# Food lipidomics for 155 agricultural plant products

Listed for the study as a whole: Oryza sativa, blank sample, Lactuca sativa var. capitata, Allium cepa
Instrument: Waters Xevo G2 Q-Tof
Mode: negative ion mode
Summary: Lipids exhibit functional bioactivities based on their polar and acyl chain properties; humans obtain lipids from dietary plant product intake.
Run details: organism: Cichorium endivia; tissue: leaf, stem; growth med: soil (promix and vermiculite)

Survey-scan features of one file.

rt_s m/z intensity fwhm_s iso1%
11 210.950 9.1e2 5 -
13 176.846 9.8e2 5 -
13 180.841 8.3e2 3 -
13 146.966 1.3e3 5 -
15 341.109 1.5e3 6 -
16 581.169 1.5e4 7 -
16 112.988 3.4e3 6 -
16 387.109 3.0e3 6 -
16 257.082 2.8e3 7 -
16 447.097 2.1e3 6 -
16 409.129 1.9e3 8 30
16 129.019 8.9e2 5 -
16 213.095 8.4e2 8 -
16 111.011 8.3e2 5 -
17 173.010 1.1e4 6 -
17 143.000 6.5e3 6 -
17 137.025 3.7e3 7 -
17 151.041 1.1e3 7 -
17 481.122 8.8e2 5 -
19 489.089 1.1e4 8 31
19 339.056 1.0e4 8 19
19 421.210 2.3e3 7 13
19 193.050 8.6e2 6 -
21 473.093 3.9e3 7 23
21 409.134 1.2e3 8 -
21 644.166 9.8e2 8 42
22 411.179 1.1e3 3 -
22 300.055 7.6e2 2 -
23 299.057 2.9e3 6 -
23 227.127 1.4e3 4 -
23 227.130 1.3e3 9 -
24 206.971 8.7e2 3 -
24 180.924 1.3e3 3 -
24 146.941 9.0e2 3 -
25 183.140 8.6e2 7 -
26 213.150 1.3e4 9 14
37 178.843 1.9e3 23 -
40 176.844 8.9e2 11 -
42 293.177 9.0e2 7 -
48 219.848 8.0e2 3 -
56 176.843 9.5e2 2 -
59 219.847 7.6e2 11 -
68 178.842 1.5e3 28 -
71 178.840 1.2e3 3 -
72 219.843 9.4e2 4 -
72 180.842 7.5e2 4 -
74 675.363 1.0e3 11 -
74 721.367 2.3e3 11 -
77 180.841 7.8e2 7 -
79 722.370 8.6e2 7 -
87 481.261 1.6e3 5 28
90 551.286 1.6e3 2 -
90 561.316 1.1e3 9 -
95 559.315 1.7e4 10 33
95 513.309 5.9e3 5 30
95 576.304 2.4e3 5 35
95 277.218 1.6e3 9 -
95 638.173 7.8e2 11 -
96 549.287 4.6e3 10 30
96 483.270 8.8e2 5 -
98 180.841 8.3e2 12 -
100 221.845 7.8e2 5 -
101 219.849 7.9e2 2 -
102 219.847 1.1e3 2 -
104 476.282 8.1e2 4 -
106 180.839 1.1e3 2 -
108 485.285 1.7e4 4 38
108 793.395 1.1e3 4 63
108 561.333 7.9e2 5 57
112 805.390 1.3e3 3 -
113 561.332 1.7e3 3 -
116 452.278 1.1e3 3 -
117 219.847 8.9e2 13 -
118 178.843 1.4e3 35 -
119 809.408 1.2e3 4 17
120 797.377 1.2e3 4 46
120 807.404 6.0e3 4 46
122 178.843 2.0e3 8 -
122 180.841 8.2e2 7 -
124 176.844 1.3e3 4 -
124 915.499 2.1e3 3 65
129 493.296 6.6e3 4 28
130 610.376 6.1e3 5 30
132 180.843 8.1e2 6 -
133 385.298 1.0e4 3 18
134 197.810 8.5e2 5 -
137 197.807 8.2e2 3 -
137 610.370 7.5e2 3 -
137 660.422 1.4e3 2 41
139 805.405 7.7e2 4 -
139 743.418 2.5e3 4 43
140 753.446 8.0e3 4 47
140 743.413 2.5e3 4 43
140 770.447 3.0e3 3 48
140 707.444 7.6e2 3 35
141 771.436 1.6e3 2 -
142 219.847 7.9e2 9 -
142 100.934 7.7e2 5 -
143 277.219 3.5e3 3 24
143 658.411 1.4e3 4 35
143 765.446 9.3e2 3 55
145 645.419 4.3e3 3 -
145 799.495 8.6e2 4 -
145 782.457 1.3e3 2 51
146 646.423 1.7e3 4 -
146 853.481 9.5e2 4 -
148 636.429 2.7e3 3 -
149 313.241 1.2e3 2 -
149 637.431 8.6e2 3 -
150 746.465 2.8e3 3 60
152 652.426 1.5e3 2 -
152 635.399 1.0e3 6 -
152 327.291 4.1e3 3 26
152 646.419 1.0e3 4 28
153 851.520 1.0e3 9 -
153 755.456 8.4e2 4 40
155 634.411 2.3e3 6 -
155 589.156 9.6e2 5 -
156 427.307 9.0e4 4 28
156 855.620 7.3e3 3 52
156 590.149 2.9e3 5 35
156 877.603 8.7e2 3 51
157 588.153 2.8e3 6 -
157 853.480 8.3e2 3 -
158 588.147 2.8e3 6 -
158 784.478 2.7e3 5 70
158 527.238 1.4e3 3 -
158 197.808 8.9e2 6 -
160 413.329 3.2e3 4 31
162 178.842 1.6e3 45 -
162 998.582 9.2e2 6 -
162 995.562 9.2e2 3 -
162 968.566 8.1e2 4 -
162 1014.575 8.4e2 3 -
162 645.428 7.8e2 3 -
163 997.579 1.6e3 3 -
163 645.417 9.7e2 5 57
163 967.567 1.5e3 4 55
163 987.545 9.7e2 2 48
163 951.577 1.3e3 5 -
164 997.572 2.2e3 3 -
164 1013.578 9.4e2 3 -
166 197.808 8.0e2 4 -
166 327.291 1.0e3 3 -
167 760.481 5.2e3 3 44
167 798.498 1.2e3 3 78
168 831.498 7.8e2 6 -
169 176.846 7.6e2 4 -
170 219.844 7.6e2 2 -
170 197.809 8.2e2 2 -
171 441.323 4.2e3 4 30
173 856.538 1.3e3 4 -
173 255.234 1.6e3 3 -
174 219.848 8.4e2 3 -
174 176.842 8.1e2 5 -
174 399.312 3.7e3 3 38
176 851.519 3.1e3 4 83
176 341.270 1.9e3 3 24
176 774.492 1.4e3 3 42
176 850.502 8.4e2 5 -
176 370.310 8.2e2 4 12
177 369.301 4.2e3 4 -
177 805.515 2.0e3 3 49
177 841.487 2.0e3 3 -
177 833.508 1.5e3 4 49
177 843.489 7.8e2 3 -
177 835.524 6.9e3 5 49
177 887.480 7.8e2 5 79
178 789.518 2.1e3 5 37
178 825.493 2.8e3 5 64
178 787.508 1.1e3 5 -
178 788.501 9.5e2 4 -
179 441.324 6.4e3 3 33
179 355.322 1.1e3 5 -
179 281.251 8.1e2 3 -
181 455.339 2.5e4 4 29
181 616.181 1.3e3 6 48
182 197.808 1.3e3 5 -
184 441.360 9.7e2 4 -
184 823.478 1.2e3 4 51
184 327.293 9.0e2 2 -
185 858.553 3.9e3 4 49
185 180.840 7.8e2 5 -
186 178.842 1.7e3 35 -
186 842.562 9.0e2 2 -
187 811.473 9.6e2 4 -
187 837.540 8.1e2 2 -
188 734.479 1.7e3 3 45
188 838.535 7.7e2 2 -
188 835.531 1.9e3 3 47
189 609.393 1.8e3 3 43
189 619.423 9.5e3 4 41
190 197.811 7.7e2 4 -
191 633.446 8.3e2 5 -
192 837.485 1.8e5 4 52
193 853.483 1.5e3 4 -
193 178.845 1.2e3 7 -
193 176.843 1.0e3 15 -
193 838.649 9.9e2 5 -
194 787.470 2.7e3 4 -
